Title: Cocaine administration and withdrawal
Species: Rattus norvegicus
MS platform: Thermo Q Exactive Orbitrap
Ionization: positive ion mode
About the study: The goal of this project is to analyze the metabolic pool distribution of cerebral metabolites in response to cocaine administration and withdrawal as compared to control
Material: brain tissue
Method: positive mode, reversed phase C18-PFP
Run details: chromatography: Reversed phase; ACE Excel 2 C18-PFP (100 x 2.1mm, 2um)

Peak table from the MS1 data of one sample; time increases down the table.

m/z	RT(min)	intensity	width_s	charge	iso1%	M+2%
88.2	1.18	4.9e4	4	-	-	-
175.1	1.18	3.1e4	6	-	-	-
105.2	1.19	5.2e4	5	-	-	-
194.2	1.19	2.6e4	4	-	-	-
89.3	1.20	2.5e4	7	-	-	-
209.9	1.21	3.1e4	7	-	-	-
126.0	1.21	3.1e4	18	-	-	-
667.4	1.23	4.1e4	3	1	27	-
677.5	1.23	3.4e4	3	-	-	-
372.1	1.23	2.7e4	3	-	-	-
675.2	1.23	9.2e4	3	1	46	-
649.7	1.23	4.2e4	3	-	-	-
684.4	1.23	3.1e4	2	-	-	-
756.1	1.24	9.3e4	3	1	71	27
258.1	1.24	6.8e4	2	-	-	-
649.0	1.24	6.2e4	4	-	-	-
657.2	1.24	4.9e4	1	-	-	-
349.2	1.24	3.7e4	2	-	-	-
815.7	1.24	3.6e4	2	1	34	17
346.1	1.25	1.0e5	2	1	17	-
730.1	1.25	9.7e4	2	-	-	-
738.2	1.25	6.8e4	3	-	-	-
837.8	1.25	6.5e4	3	1	25	-
811.5	1.25	5.3e4	3	1	27	-
765.7	1.25	3.2e4	3	1	66	-
171.1	1.25	3.2e4	19	-	-	-
810.4	1.25	3.0e4	4	-	-	-
740.7	1.25	2.7e4	3	1	26	-
810.9	1.26	9.8e4	2	-	-	-
846.6	1.26	4.5e4	2	-	-	-
208.1	1.26	2.9e4	3	-	-	-
972.9	1.26	6.1e4	4	1	57	-
338.7	1.26	5.7e4	2	1	13	-
324.0	1.26	5.1e4	2	-	-	-
892.1	1.26	4.5e4	3	1	29	-
904.3	1.26	3.8e4	2	1	85	-
928.5	1.26	2.9e4	2	1	15	-
918.2	1.27	1.0e5	2	1	27	12
985.4	1.27	1.0e5	3	1	94	22
991.3	1.27	7.9e4	2	1	36	-
360.2	1.27	6.9e4	2	-	-	-
902.4	1.27	4.9e4	3	-	-	-
984.1	1.27	3.4e4	2	-	-	-
999.1	1.27	3.2e4	3	-	-	-
927.6	1.27	2.7e4	2	-	-	-
976.9	1.28	9.2e4	3	1	74	23
478.2	1.28	8.9e4	2	1	16	-
999.6	1.28	4.2e4	3	-	-	-
972.2	1.28	3.6e4	1	-	-	-
269.2	1.28	3.5e4	2	-	-	-
304.8	1.29	9.5e4	2	-	-	-
985.8	1.29	5.9e4	4	-	-	-
282.0	1.29	6.6e4	2	-	-	-
442.2	1.29	5.0e4	3	-	-	-
129.2	1.29	4.0e4	5	-	-	-
172.2	1.29	3.4e4	2	-	-	-
236.1	1.29	2.6e4	2	-	-	-
376.2	1.30	8.4e4	1	1	21	-
177.1	1.30	3.9e4	2	-	-	-
253.2	1.30	3.8e4	2	-	-	-
200.1	1.30	3.0e4	3	-	-	-
386.3	1.30	2.6e4	2	-	-	-
387.2	1.30	7.1e4	2	1	27	-
223.1	1.30	6.8e4	2	-	-	-
353.8	1.30	5.2e4	3	-	-	-
146.2	1.30	4.3e4	12	-	-	-
353.2	1.30	4.3e4	2	-	-	-
298.1	1.30	3.5e4	2	-	-	-
288.8	1.31	1.2e5	2	1	22	-
148.1	1.31	7.5e4	2	-	-	-
453.9	1.31	3.1e4	2	1	35	-
325.0	1.32	6.6e4	2	-	-	-
341.9	1.32	5.7e4	2	-	-	-
193.2	1.32	7.3e4	2	-	-	-
157.2	1.32	6.5e4	2	-	-	-
135.2	1.32	3.7e4	15	-	-	-
261.8	1.33	8.9e4	2	1	16	-
487.7	1.33	5.5e4	2	-	-	-
385.2	1.33	4.3e4	2	-	-	-
95.3	1.33	3.6e4	4	-	-	-
82.9	1.33	3.0e4	8	-	-	-
337.2	1.33	2.9e4	2	-	-	-
674.6	1.34	1.2e5	2	1	23	-
916.3	1.34	6.0e4	3	-	-	-
240.2	1.34	4.8e4	2	-	-	-
189.2	1.34	4.6e4	4	-	-	-
617.7	1.34	4.6e4	2	-	-	-
753.6	1.34	4.3e4	2	-	-	-
330.0	1.34	3.6e4	2	-	-	-
671.7	1.34	3.0e4	2	-	-	-
371.0	1.34	1.0e5	2	1	23	-
433.7	1.34	4.5e4	2	-	-	-
269.2	1.34	4.1e4	2	-	-	-
432.9	1.34	3.4e4	3	-	-	-
182.2	1.35	1.1e5	2	-	-	-
206.2	1.35	6.1e4	2	-	-	-
421.2	1.35	2.9e4	2	-	-	-
207.0	1.35	2.8e4	3	-	-	-
183.1	1.35	2.6e4	18	-	-	-
326.1	1.36	1.1e5	2	1	19	-
278.1	1.36	6.5e4	2	1	32	-
203.1	1.36	4.1e4	2	-	-	-
400.0	1.37	6.0e4	2	-	-	-
361.2	1.37	1.0e5	2	1	24	-
510.1	1.37	6.6e4	2	1	20	11
159.2	1.37	2.6e4	7	-	-	-
364.0	1.38	1.1e5	3	-	-	-
348.9	1.38	1.0e5	3	1	15	13
530.3	1.38	3.7e4	2	1	38	-
440.0	1.38	3.6e4	2	1	18	-
314.2	1.38	3.4e4	3	-	-	-
309.1	1.38	2.8e4	2	-	-	-
383.1	1.39	8.5e4	2	1	27	-
180.2	1.39	8.3e4	7	-	-	-
466.6	1.39	5.5e4	2	-	-	-
141.2	1.39	3.5e4	3	-	-	-
408.0	1.39	3.1e4	2	-	-	-
325.0	1.39	2.8e4	4	-	-	-
481.7	1.39	2.7e4	3	-	-	-
321.9	1.39	2.5e4	3	-	-	-
198.0	1.39	9.2e4	2	-	-	-
258.0	1.39	6.8e4	2	-	-	-
150.2	1.39	6.6e4	3	-	-	-
226.2	1.39	5.3e4	2	-	-	-
101.2	1.39	4.4e4	5	-	-	-
127.2	1.39	4.1e4	19	-	-	-
311.0	1.39	4.0e4	3	-	-	-
236.1	1.39	2.9e4	3	-	-	-
382.0	1.39	2.5e4	2	-	-	-
364.9	1.40	5.5e4	2	-	-	-
218.1	1.40	3.8e4	4	-	-	-
353.2	1.40	2.9e4	3	-	-	-
161.2	1.41	2.9e4	12	-	-	-
199.1	1.41	2.5e4	8	-	-	-
260.2	1.41	1.2e5	2	1	19	-
168.3	1.41	4.1e4	21	-	-	-
221.1	1.41	3.6e4	3	-	-	-
397.2	1.41	3.3e4	3	1	31	-
259.1	1.42	9.3e4	2	-	-	-
208.1	1.42	4.6e4	2	-	-	-
175.2	1.43	8.5e4	2	-	-	-
151.3	1.44	5.4e4	3	-	-	-
331.0	1.44	4.4e4	3	-	-	-
190.2	1.44	3.7e4	2	-	-	-
210.0	1.44	3.3e4	4	-	-	-
211.0	1.44	3.2e4	3	-	-	-
219.1	1.44	3.0e4	5	-	-	-
176.2	1.44	4.7e4	3	-	-	-
343.1	1.44	3.5e4	2	-	-	-
360.0	1.44	3.0e4	2	-	-	-
247.1	1.44	2.9e4	3	-	-	-
317.0	1.44	2.5e4	2	-	-	-
423.9	1.45	9.8e4	3	-	-	-
406.8	1.45	9.1e4	3	-	-	-
346.1	1.45	8.7e4	3	-	-	-
700.0	1.46	7.9e4	2	-	-	-
288.2	1.46	3.0e4	2	-	-	-
446.1	1.46	2.6e4	2	-	-	-
474.0	1.46	2.5e4	2	1	35	-
191.9	1.46	1.0e5	2	-	-	-
276.1	1.46	9.9e4	2	-	-	-
476.6	1.46	8.8e4	2	1	48	-
223.9	1.46	8.8e4	2	-	-	-
193.0	1.46	4.5e4	2	-	-	-
882.5	1.46	3.5e4	1	-	-	-
275.3	1.46	2.7e4	4	-	-	-
389.9	1.47	5.1e4	2	-	-	-
299.9	1.47	4.6e4	3	-	-	-
237.2	1.47	4.2e4	2	-	-	-
333.8	1.48	4.1e4	1	-	-	-
245.1	1.48	3.8e4	2	-	-	-
191.2	1.48	4.7e4	5	-	-	-
439.9	1.48	4.5e4	1	-	-	-
414.5	1.48	3.3e4	3	-	-	-
235.1	1.48	3.1e4	5	-	-	-
220.1	1.48	3.0e4	2	-	-	-
391.1	1.48	2.8e4	2	1	29	-
186.1	1.49	6.0e4	2	-	-	-
215.2	1.49	3.8e4	2	-	-	-
176.2	1.50	9.6e4	2	1	16	-
152.2	1.50	5.1e4	2	-	-	-
820.6	1.50	3.6e4	1	-	-	-
328.9	1.50	3.1e4	2	-	-	-
329.9	1.50	3.0e4	2	-	-	-
834.0	1.50	2.8e4	3	-	-	-
698.8	1.50	9.9e4	3	-	-	-
431.1	1.50	5.0e4	2	1	29	-
967.6	1.50	2.7e4	1	-	-	-
138.2	1.51	8.7e4	2	-	-	-
226.8	1.51	4.4e4	3	-	-	-
278.9	1.51	3.6e4	2	-	-	-
565.0	1.52	4.7e4	2	-	-	-
261.2	1.52	3.0e4	4	-	-	-
297.0	1.52	4.1e4	2	-	-	-
315.1	1.52	2.6e4	3	-	-	-
86.3	1.53	1.1e5	3	-	-	-
375.2	1.53	8.9e4	2	1	21	-
192.0	1.53	7.3e4	3	-	-	-
257.2	1.54	5.6e4	2	1	22	-
397.1	1.54	3.9e4	2	-	-	-
438.2	1.54	3.9e4	2	-	-	-
510.1	1.54	5.8e4	2	1	34	-
255.4	1.54	5.5e4	3	1	28	-
299.7	1.54	5.2e4	2	-	-	-
541.5	1.54	4.7e4	1	-	-	-
249.1	1.54	3.7e4	2	-	-	-
124.3	1.55	5.9e4	19	-	-	-
223.2	1.55	4.9e4	2	-	-	-
586.5	1.55	4.2e4	2	-	-	-
205.1	1.55	4.1e4	21	-	-	-
276.0	1.55	3.5e4	7	-	-	-
146.1	1.56	5.3e4	2	-	-	-
203.1	1.56	3.5e4	2	-	-	-
219.3	1.56	3.3e4	2	-	-	-
104.2	1.56	2.8e4	20	-	-	-
110.2	1.56	5.5e4	12	-	-	-
253.0	1.57	5.1e4	2	-	-	-
140.2	1.57	4.6e4	2	-	-	-
316.8	1.57	3.5e4	2	-	-	-
222.3	1.57	2.6e4	4	-	-	-
271.2	1.58	7.7e4	2	1	20	15
284.0	1.58	4.0e4	2	-	-	-
318.1	1.58	2.7e4	2	-	-	-
95.5	1.58	7.3e4	6	-	-	-
237.2	1.58	5.1e4	2	1	27	-
310.2	1.58	3.6e4	6	-	-	-
148.1	1.58	3.3e4	20	-	-	-
131.2	1.58	3.2e4	38	-	-	-
243.3	1.59	7.5e4	2	-	-	-
485.4	1.59	3.2e4	1	1	43	19
503.9	1.60	5.1e4	1	1	23	-
190.2	1.60	3.9e4	2	-	-	-
189.1	1.60	3.5e4	6	-	-	-
226.2	1.61	5.6e4	2	-	-	-
472.9	1.61	3.0e4	1	1	31	-
466.9	1.61	2.8e4	2	-	-	-
378.1	1.62	2.7e4	2	-	-	-
221.1	1.63	3.5e4	2	-	-	-
259.1	1.63	6.3e4	2	-	-	-
339.2	1.64	6.0e4	2	1	19	-
568.9	1.64	3.6e4	2	1	35	-
389.1	1.64	2.8e4	2	1	35	-
456.1	1.64	6.8e4	5	1	23	-
253.1	1.64	4.4e4	2	-	-	-
115.2	1.64	4.1e4	20	-	-	-
239.1	1.64	2.7e4	4	-	-	-
145.2	1.65	1.1e5	19	-	-	-
186.1	1.65	1.1e5	19	-	-	-
264.1	1.65	5.9e4	3	-	-	-
168.2	1.66	9.0e4	3	-	-	-
162.1	1.66	5.3e4	6	-	-	-
215.0	1.66	3.1e4	2	-	-	-
214.2	1.66	3.0e4	3	-	-	-
311.2	1.66	2.5e4	2	-	-	-
182.1	1.67	4.6e4	6	-	-	-
298.1	1.67	4.8e4	2	-	-	-
302.2	1.67	4.2e4	2	-	-	-
179.2	1.69	1.0e5	2	-	-	-
412.0	1.69	3.8e4	2	-	-	-
293.1	1.70	3.9e4	3	-	-	-
339.2	1.70	4.2e4	2	-	-	-
460.1	1.70	4.1e4	2	1	21	-
319.3	1.70	3.0e4	6	-	-	-
217.1	1.71	8.9e4	3	-	-	-
259.1	1.71	4.0e4	2	-	-	-
100.2	1.72	9.9e4	2	-	-	-
366.1	1.72	1.2e5	2	1	15	-
413.1	1.72	8.9e4	2	1	32	-
311.2	1.72	2.8e4	2	-	-	-
150.1	1.73	1.1e5	2	-	-	-
165.0	1.73	3.5e4	12	-	-	-
149.1	1.73	2.9e4	19	-	-	-
267.2	1.73	2.9e4	2	-	-	-
505.6	1.74	7.7e4	1	1	22	-
279.1	1.74	5.5e4	3	1	25	-
485.4	1.74	4.5e4	3	1	37	-
123.1	1.74	3.1e4	19	-	-	-
269.1	1.74	3.6e4	2	-	-	-
384.8	1.74	3.3e4	2	-	-	-
80.3	1.75	3.2e4	15	-	-	-
94.2	1.75	2.5e4	19	-	-	-
265.9	1.77	4.0e4	2	-	-	-
346.1	1.77	3.9e4	9	-	-	-
216.1	1.77	9.0e4	2	-	-	-
301.0	1.77	7.1e4	2	1	16	-
305.8	1.77	4.2e4	3	-	-	-
202.0	1.78	4.2e4	19	-	-	-
204.1	1.78	4.2e4	6	-	-	-
201.1	1.79	8.8e4	2	-	-	-
220.1	1.79	6.8e4	3	-	-	-
184.1	1.79	4.8e4	3	-	-	-
228.2	1.79	3.8e4	2	-	-	-
242.9	1.80	4.9e4	2	-	-	-
177.1	1.80	2.8e4	20	-	-	-
333.2	1.81	3.8e4	2	-	-	-
237.1	1.81	3.0e4	2	-	-	-
222.1	1.82	3.0e4	16	-	-	-
251.2	1.83	1.2e5	2	1	17	-
385.0	1.83	8.5e4	2	1	15	-
257.1	1.83	7.3e4	2	-	-	-
185.2	1.83	6.5e4	6	-	-	-
214.2	1.83	2.7e4	2	-	-	-
161.1	1.85	3.2e4	19	-	-	-
334.1	1.85	3.1e4	3	1	36	-
218.1	1.85	6.6e4	2	-	-	-
452.2	1.85	3.1e4	3	1	43	-
233.9	1.86	8.7e4	2	-	-	-
128.2	1.86	6.9e4	2	-	-	-
532.4	1.86	6.1e4	1	-	-	-
341.8	1.86	5.1e4	2	-	-	-
83.0	1.86	3.1e4	4	-	-	-
151.2	1.87	9.9e4	2	-	-	-
344.9	1.87	8.3e4	1	-	-	-
144.2	1.87	5.6e4	2	-	-	-
171.1	1.87	3.8e4	21	-	-	-
287.0	1.87	2.7e4	2	-	-	-
243.3	1.87	1.1e5	2	-	-	-
338.1	1.87	6.0e4	3	-	-	-
189.0	1.87	4.9e4	2	-	-	-
336.2	1.87	4.8e4	3	-	-	-
302.3	1.87	3.7e4	3	-	-	-
333.8	1.88	5.5e4	2	-	-	-
336.9	1.88	5.0e4	2	-	-	-
264.1	1.88	5.0e4	2	-	-	-
259.1	1.88	4.1e4	1	-	-	-
300.0	1.88	3.6e4	3	-	-	-
94.3	1.88	3.2e4	1	-	-	-
225.9	1.89	9.0e4	2	-	-	-
296.9	1.89	4.4e4	2	-	-	-
282.9	1.89	3.3e4	2	-	-	-
227.1	1.89	3.3e4	3	-	-	-
225.2	1.89	9.7e4	2	-	-	-
100.2	1.89	5.0e4	4	-	-	-
411.9	1.89	4.6e4	2	-	-	-
442.7	1.89	4.6e4	1	1	37	-
246.2	1.89	4.3e4	2	-	-	-
277.1	1.90	9.1e4	2	-	-	-
525.8	1.90	4.7e4	2	-	-	-
278.1	1.90	3.0e4	2	-	-	-
299.2	1.90	2.6e4	2	-	-	-
361.1	1.91	6.0e4	3	-	-	-
203.2	1.91	6.1e4	2	-	-	-
682.0	1.91	4.5e4	3	1	31	-
262.0	1.91	3.0e4	2	-	-	-
245.1	1.91	2.9e4	1	-	-	-
260.1	1.91	2.9e4	2	-	-	-
110.2	1.91	2.7e4	9	-	-	-
404.2	1.92	4.0e4	4	1	43	-
455.5	1.93	6.8e4	2	-	-	-
160.1	1.93	4.0e4	3	-	-	-
490.1	1.93	2.8e4	3	-	-	-
436.1	1.93	2.5e4	3	1	35	-
418.1	1.93	1.0e5	2	1	29	13
478.8	1.93	7.3e4	2	-	-	-
257.0	1.94	9.6e4	2	-	-	-
856.2	1.94	2.8e4	2	-	-	-
352.1	1.95	1.2e5	6	-	-	-
95.2	1.95	4.8e4	3	-	-	-
384.7	1.95	4.6e4	2	-	-	-
293.3	1.95	2.7e4	3	-	-	-
343.1	1.96	6.3e4	2	-	-	-
194.2	1.96	4.8e4	6	-	-	-
223.1	1.97	6.3e4	3	-	-	-
536.1	1.97	3.4e4	5	-	-	-
212.1	1.98	1.1e5	4	-	-	-
189.1	1.98	1.0e5	2	-	-	-
263.9	1.98	5.1e4	2	-	-	-
226.1	1.98	4.6e4	2	-	-	-
186.1	1.98	1.2e5	19	-	-	-
249.2	1.98	8.3e4	8	-	-	-
298.1	1.98	4.9e4	3	-	-	-
176.1	1.98	4.0e4	2	-	-	-
681.9	1.98	3.7e4	2	1	44	-
219.2	1.98	3.7e4	3	-	-	-
246.2	1.98	3.4e4	2	-	-	-
250.3	1.98	2.5e4	10	-	-	-
234.0	1.99	3.9e4	16	-	-	-
164.9	2.00	4.9e4	3	-	-	-
434.4	2.00	4.7e4	2	1	29	-
155.1	2.00	3.2e4	21	-	-	-
260.1	2.01	3.0e4	2	-	-	-
439.8	2.02	3.3e4	3	1	17	-
492.2	2.03	7.5e4	2	-	-	-
242.1	2.03	6.4e4	2	-	-	-
280.9	2.03	5.0e4	2	-	-	-
319.1	2.03	4.1e4	2	-	-	-
601.2	2.03	3.4e4	4	-	-	-
350.7	2.03	3.0e4	3	-	-	-
239.2	2.03	2.5e4	3	-	-	-
95.2	2.03	5.0e4	2	-	-	-
320.1	2.03	2.7e4	2	-	-	-
519.9	2.04	1.1e5	2	1	34	-
382.0	2.04	9.5e4	2	-	-	-
576.8	2.04	6.0e4	1	-	-	-
378.9	2.04	5.9e4	2	-	-	-
536.8	2.04	4.5e4	2	1	27	-
602.7	2.04	3.5e4	3	1	37	-
740.7	2.05	1.1e5	2	1	38	-
184.2	2.05	4.8e4	3	-	-	-
868.7	2.05	3.0e4	2	-	-	-
